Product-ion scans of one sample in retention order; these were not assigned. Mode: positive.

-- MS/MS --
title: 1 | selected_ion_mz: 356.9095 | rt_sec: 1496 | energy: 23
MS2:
52.0233, 667; 53.9113, 699; 89.1148, 669; 202.0656, 999; 207.2281, 729
287.0085, 761; 288.0786, 734; 298.0504, 735; 309.7525, 846; 315.8264, 691

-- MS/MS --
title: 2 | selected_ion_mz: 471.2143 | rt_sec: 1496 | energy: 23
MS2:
149.8231, 210; 183.1285, 207; 190.1058, 202; 237.9181, 232; 292.3155, 238
393.0414, 203; 471.2133, 999

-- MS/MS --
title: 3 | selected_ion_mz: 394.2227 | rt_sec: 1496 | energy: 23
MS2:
76.9729, 873; 99.8549, 855; 102.9574, 982; 155.8893, 837; 184.1851, 924
312.7366, 935; 339.9453, 914; 367.9362, 999

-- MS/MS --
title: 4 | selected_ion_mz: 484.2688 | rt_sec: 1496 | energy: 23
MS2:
65.9420, 338; 162.9923, 370; 231.9474, 380; 307.7829, 380; 484.2751, 999

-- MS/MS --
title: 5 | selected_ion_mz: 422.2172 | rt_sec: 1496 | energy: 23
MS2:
56.0582, 825; 91.1214, 928; 184.1487, 808; 290.2740, 902; 294.9168, 982
333.3393, 909; 335.9799, 880; 336.0116, 999

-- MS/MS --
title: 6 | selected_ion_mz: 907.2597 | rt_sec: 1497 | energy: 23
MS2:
98.0755, 717; 107.9669, 999; 156.0451, 773; 223.0330, 873; 355.0691, 880

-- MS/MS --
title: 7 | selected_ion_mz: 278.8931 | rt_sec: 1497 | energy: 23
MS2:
61.9671, 802; 228.9350, 925; 274.9727, 999

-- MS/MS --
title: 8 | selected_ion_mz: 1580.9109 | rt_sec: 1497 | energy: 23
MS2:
154.6731, 565; 180.6842, 683; 185.4870, 595; 201.0225, 618; 202.0888, 999
209.3924, 541; 240.8700, 720; 678.8396, 680; 710.0995, 660; 1164.4722, 582
1401.5134, 681; 1465.3561, 698; 1506.4780, 716

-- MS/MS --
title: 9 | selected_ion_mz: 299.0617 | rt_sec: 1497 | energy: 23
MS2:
77.0382, 902; 90.1264, 914; 281.0515, 930; 299.0630, 999

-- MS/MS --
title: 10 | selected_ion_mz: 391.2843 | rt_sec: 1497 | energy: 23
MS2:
88.9783, 999; 141.0548, 773; 167.9807, 782; 377.0165, 778

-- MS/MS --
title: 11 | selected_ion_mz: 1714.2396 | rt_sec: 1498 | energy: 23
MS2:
252.5147, 649; 275.1132, 621; 379.7156, 747; 764.6971, 999

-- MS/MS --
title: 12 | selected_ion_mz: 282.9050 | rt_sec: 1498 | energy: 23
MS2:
62.0098, 942; 116.1136, 981; 154.9276, 999

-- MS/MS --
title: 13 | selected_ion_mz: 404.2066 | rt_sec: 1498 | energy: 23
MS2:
75.6468, 935; 90.7237, 833; 107.3158, 867; 147.2377, 866; 148.3858, 765
156.4310, 884; 188.5280, 811; 253.3138, 999; 393.8563, 742

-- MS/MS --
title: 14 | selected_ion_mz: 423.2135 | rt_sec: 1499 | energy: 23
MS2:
50.9470, 62; 158.8032, 70; 161.9510, 64; 162.8080, 63; 215.7813, 71
321.2596, 57; 423.2142, 999

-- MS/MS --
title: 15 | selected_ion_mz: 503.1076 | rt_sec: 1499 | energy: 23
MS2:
61.9694, 266; 71.0402, 244; 86.0292, 279; 167.0553, 314; 191.1029, 250
226.9204, 259; 281.0506, 279; 299.0618, 999; 355.1752, 290; 415.0364, 690
490.9093, 244

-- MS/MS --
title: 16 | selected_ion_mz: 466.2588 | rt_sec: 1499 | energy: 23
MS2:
50.4077, 872; 53.6288, 900; 56.4705, 810; 80.1295, 846; 120.4158, 859
128.3159, 806; 149.0468, 999; 236.7687, 863; 262.3858, 995

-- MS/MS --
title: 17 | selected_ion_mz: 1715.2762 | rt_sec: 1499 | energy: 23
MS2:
154.7552, 999; 163.8182, 870; 257.4243, 926; 281.2133, 829; 321.3405, 889
349.6924, 923; 1074.5439, 993; 1159.5931, 863; 1193.4767, 970

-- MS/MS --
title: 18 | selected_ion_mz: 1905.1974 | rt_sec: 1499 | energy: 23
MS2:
158.9310, 981; 205.2683, 964; 236.4191, 846; 327.5366, 976; 352.3042, 961
362.7630, 801; 771.0734, 999; 1165.0221, 957; 1196.6647, 919

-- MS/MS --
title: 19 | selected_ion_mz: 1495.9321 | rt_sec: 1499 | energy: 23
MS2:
157.8572, 991; 170.9400, 994; 317.6548, 926; 319.2475, 888; 364.2484, 931
694.8650, 999; 942.6000, 993

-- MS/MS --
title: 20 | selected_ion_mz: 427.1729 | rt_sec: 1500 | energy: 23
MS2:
124.0483, 180; 162.9340, 188; 202.0890, 392; 289.9775, 194; 330.2055, 203
427.1729, 999

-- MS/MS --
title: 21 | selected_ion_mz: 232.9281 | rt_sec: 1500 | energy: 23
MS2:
88.9782, 628; 232.9284, 999

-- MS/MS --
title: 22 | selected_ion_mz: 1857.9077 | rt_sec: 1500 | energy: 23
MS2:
208.6200, 843; 256.0169, 789; 315.2213, 820; 525.4358, 782; 653.2946, 873
816.5488, 999; 824.0320, 786; 949.8346, 847; 1441.7736, 888; 1722.7981, 914

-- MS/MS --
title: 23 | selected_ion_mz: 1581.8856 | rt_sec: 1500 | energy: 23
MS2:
161.2383, 773; 185.1474, 820; 211.8660, 900; 220.6124, 999; 239.9072, 840
247.5442, 918; 331.4590, 923; 378.6201, 934; 509.6137, 865; 683.5883, 944

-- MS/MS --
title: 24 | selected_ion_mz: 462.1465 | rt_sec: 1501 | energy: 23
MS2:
58.9064, 808; 68.8987, 911; 203.0708, 999; 261.7433, 802

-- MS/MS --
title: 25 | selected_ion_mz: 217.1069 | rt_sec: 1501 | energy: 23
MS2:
110.0090, 223; 155.0704, 315; 195.1453, 172; 217.1066, 999

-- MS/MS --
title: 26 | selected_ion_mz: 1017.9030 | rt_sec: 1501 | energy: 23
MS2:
161.9500, 831; 194.0859, 805; 268.9037, 809; 310.1042, 874; 395.0049, 849
980.3792, 999

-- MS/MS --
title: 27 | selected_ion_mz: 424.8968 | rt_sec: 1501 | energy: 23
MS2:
90.0168, 987; 128.1146, 833; 150.1487, 999; 211.0744, 890

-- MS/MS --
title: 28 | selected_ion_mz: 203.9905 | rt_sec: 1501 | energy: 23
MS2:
88.9784, 176; 154.9919, 181; 192.8783, 166; 203.9904, 999

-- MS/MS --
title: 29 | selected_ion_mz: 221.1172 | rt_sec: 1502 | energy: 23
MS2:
53.0297, 60; 88.9782, 74; 90.9767, 269; 205.2211, 61; 221.1171, 999

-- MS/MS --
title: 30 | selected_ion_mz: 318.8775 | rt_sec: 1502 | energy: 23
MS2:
61.0644, 864; 61.9419, 779; 65.2752, 721; 71.2766, 816; 76.1425, 838
91.5159, 723; 92.1998, 677; 119.2419, 999; 223.9227, 789; 225.2950, 758

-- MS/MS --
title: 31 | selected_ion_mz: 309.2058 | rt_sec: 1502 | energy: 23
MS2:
64.0683, 622; 83.9083, 676; 102.9967, 645; 202.0656, 999

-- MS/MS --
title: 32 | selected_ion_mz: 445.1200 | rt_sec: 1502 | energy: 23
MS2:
55.0223, 663; 143.8534, 809; 163.9198, 682; 341.0166, 921; 359.0305, 999

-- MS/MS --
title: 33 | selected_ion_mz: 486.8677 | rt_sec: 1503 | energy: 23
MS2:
73.0594, 876; 106.8949, 999; 119.0642, 835; 173.9365, 755; 290.0692, 854

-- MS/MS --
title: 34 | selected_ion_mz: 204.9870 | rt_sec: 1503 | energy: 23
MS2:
88.9780, 189; 103.9422, 111; 193.0812, 138; 204.9870, 999

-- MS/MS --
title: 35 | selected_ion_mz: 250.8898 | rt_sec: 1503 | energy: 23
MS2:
69.9824, 587; 106.9972, 537; 112.1504, 580; 117.0908, 660; 131.1509, 541
135.0806, 999; 145.9687, 529

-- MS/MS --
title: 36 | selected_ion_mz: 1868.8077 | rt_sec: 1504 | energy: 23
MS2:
232.5783, 999; 265.5388, 762; 294.0046, 807; 327.8408, 865; 402.0050, 879
471.6635, 805

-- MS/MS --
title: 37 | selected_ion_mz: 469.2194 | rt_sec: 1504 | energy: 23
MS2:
73.0621, 311; 240.8061, 348; 358.2796, 330; 469.2203, 999

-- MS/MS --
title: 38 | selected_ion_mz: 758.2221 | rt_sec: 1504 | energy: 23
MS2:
149.0452, 127; 167.0549, 71; 221.0849, 154; 225.0433, 84; 238.2376, 50
239.0954, 201; 281.0506, 277; 295.1038, 138; 299.0615, 999; 355.0698, 401
359.0279, 331; 415.0361, 291; 429.0886, 604; 503.1083, 466; 560.7538, 49

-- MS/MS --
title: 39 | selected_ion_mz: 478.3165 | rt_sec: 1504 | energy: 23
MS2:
65.9722, 921; 84.0659, 894; 210.1299, 999; 232.8389, 998; 440.8265, 978

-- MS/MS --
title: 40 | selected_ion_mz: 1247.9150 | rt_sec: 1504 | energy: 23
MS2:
143.5578, 805; 144.5748, 806; 480.0120, 849; 503.0595, 988; 1021.9044, 999

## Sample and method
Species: Homo sapiens
MS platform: Thermo Orbitrap Exploris 240
Preparation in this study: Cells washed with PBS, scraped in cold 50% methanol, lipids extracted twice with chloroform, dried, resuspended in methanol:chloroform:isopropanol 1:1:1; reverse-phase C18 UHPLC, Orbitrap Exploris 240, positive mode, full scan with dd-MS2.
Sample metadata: material: cultured fibroblast cells; time: 24 hours post infection; treatment: HCMV infection (TB40/E-GFP); strain: HFF-hTERT fibroblasts
Dataset: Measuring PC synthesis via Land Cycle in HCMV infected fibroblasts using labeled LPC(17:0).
